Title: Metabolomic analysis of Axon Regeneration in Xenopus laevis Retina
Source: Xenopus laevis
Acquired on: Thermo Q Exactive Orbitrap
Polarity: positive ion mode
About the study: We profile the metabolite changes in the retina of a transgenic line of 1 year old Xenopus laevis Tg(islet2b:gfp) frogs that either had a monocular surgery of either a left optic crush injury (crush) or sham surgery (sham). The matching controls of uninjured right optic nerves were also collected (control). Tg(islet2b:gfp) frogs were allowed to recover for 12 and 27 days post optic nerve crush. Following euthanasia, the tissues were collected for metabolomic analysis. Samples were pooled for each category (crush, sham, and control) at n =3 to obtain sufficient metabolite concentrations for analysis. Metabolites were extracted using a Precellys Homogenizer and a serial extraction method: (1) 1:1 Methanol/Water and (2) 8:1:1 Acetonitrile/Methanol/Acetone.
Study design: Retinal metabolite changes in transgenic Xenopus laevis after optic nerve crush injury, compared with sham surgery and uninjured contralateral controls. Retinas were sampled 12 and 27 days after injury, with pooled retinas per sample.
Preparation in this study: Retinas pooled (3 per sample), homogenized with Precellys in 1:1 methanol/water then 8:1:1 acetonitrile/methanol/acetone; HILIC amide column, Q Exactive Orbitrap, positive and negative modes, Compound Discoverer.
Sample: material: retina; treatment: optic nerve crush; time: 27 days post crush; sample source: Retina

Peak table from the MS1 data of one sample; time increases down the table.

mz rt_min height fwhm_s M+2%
172.1330 14.23 4.7e5 6 -
571.2999 14.23 4.7e5 6 -
796.5409 14.23 4.6e5 6 -
408.2444 14.23 4.5e5 6 -
169.1333 14.23 4.5e5 5 -
358.3462 14.23 4.5e5 6 -
168.1129 14.23 4.5e5 6 -
344.2943 14.23 4.5e5 3 -
210.1333 14.23 4.4e5 5 -
157.1698 14.23 4.4e5 5 -
322.1347 14.23 4.3e5 8 -
268.2631 14.23 4.2e5 7 -
216.9224 14.23 4.1e5 6 -
757.4702 14.23 4.1e5 6 -
174.1850 14.23 4.1e5 6 -
541.2612 14.23 4.0e5 6 -
316.3206 14.23 4.0e5 5 -
315.1773 14.23 4.0e5 6 -
610.3713 14.23 3.9e5 4 -
817.4694 14.23 3.8e5 6 -
303.1410 14.23 3.8e5 6 -
520.3322 14.23 3.7e5 6 -
457.2762 14.23 3.7e5 6 -
347.1824 14.23 3.7e5 5 -
705.1343 14.23 3.6e5 6 -
99.0921 14.23 3.6e5 5 -
675.3259 14.23 3.5e5 6 -
428.3365 14.23 3.4e5 4 -
220.2057 14.23 3.4e5 6 -
181.1696 14.23 3.4e5 6 -
310.9123 14.23 3.3e5 6 -
155.1177 14.23 3.3e5 6 -
106.0396 14.23 3.3e5 6 -
230.2111 14.23 3.3e5 6 -
370.3674 14.23 3.2e5 6 -
71.0821 14.23 3.1e5 6 -
142.1589 14.23 3.0e5 6 -
208.1329 14.23 3.0e5 6 -
443.3335 14.23 2.9e5 6 -
457.1319 14.23 2.9e5 3 -
259.1149 14.23 2.7e5 6 -
200.2370 14.23 2.6e5 6 -
340.3570 14.23 2.5e5 6 -
602.2360 14.23 2.4e5 3 -
399.3077 14.23 2.3e5 6 -
200.1644 14.23 2.2e5 5 -
338.2603 14.23 2.2e5 6 -
83.0609 14.27 8.1e5 3 -
102.0916 14.42 4.7e5 6 -
87.1003 14.49 2.6e6 3 -
263.0886 14.49 2.2e6 3 -
75.1004 14.49 2.1e6 3 -
125.1074 14.49 1.9e6 3 -
353.1449 14.49 1.9e6 3 -
324.1508 14.49 1.7e6 3 -
217.1045 14.49 1.6e6 3 -
118.1228 14.49 1.6e6 3 -
300.3257 14.49 1.4e6 3 -
144.9821 14.49 1.3e6 3 -
83.0610 14.49 1.3e6 3 -
313.1981 14.49 1.1e6 3 -
360.3620 14.49 1.0e6 3 -
100.1125 14.49 1.0e6 3 -
277.1138 14.49 1.0e6 3 -
337.1460 14.49 9.8e5 3 -
130.1591 14.49 9.5e5 3 -
153.1385 14.49 9.2e5 3 -
203.1753 14.49 9.2e5 3 -
331.2087 14.49 8.0e5 3 -
261.1306 14.49 7.9e5 3 -
95.0609 14.49 7.9e5 3 -
116.1072 14.49 7.2e5 3 -
305.1567 14.49 6.9e5 3 -
215.1253 14.49 6.7e5 3 -
114.1109 14.49 6.5e5 3 -
196.2059 14.49 5.9e5 3 -
255.1564 14.49 5.3e5 3 -
346.3100 14.49 5.0e5 3 -
371.0919 14.49 4.7e5 3 -
597.3395 14.49 4.6e5 3 -
493.3131 14.49 4.6e5 3 -
312.2893 14.49 4.3e5 3 -
641.3657 14.49 4.3e5 3 -
532.3839 14.49 4.2e5 3 -
576.4101 14.49 4.1e5 3 -
620.4363 14.49 3.8e5 3 -
553.3131 14.49 3.5e5 3 -
664.4625 14.49 3.1e5 3 -
308.2428 14.49 2.5e5 3 -
479.0950 14.49 2.0e5 3 -
250.2010 14.49 1.6e5 3 -
729.4176 14.56 2.6e6 8 -
251.1849 14.56 2.6e6 7 -
449.2866 14.56 2.6e6 8 -
250.2010 14.56 2.5e6 6 -
488.3575 14.56 2.5e6 6 -
106.0460 14.56 2.5e6 6 -
479.0949 14.56 2.5e6 6 -
388.2534 14.56 2.5e6 7 -
350.1663 14.56 2.4e6 8 -
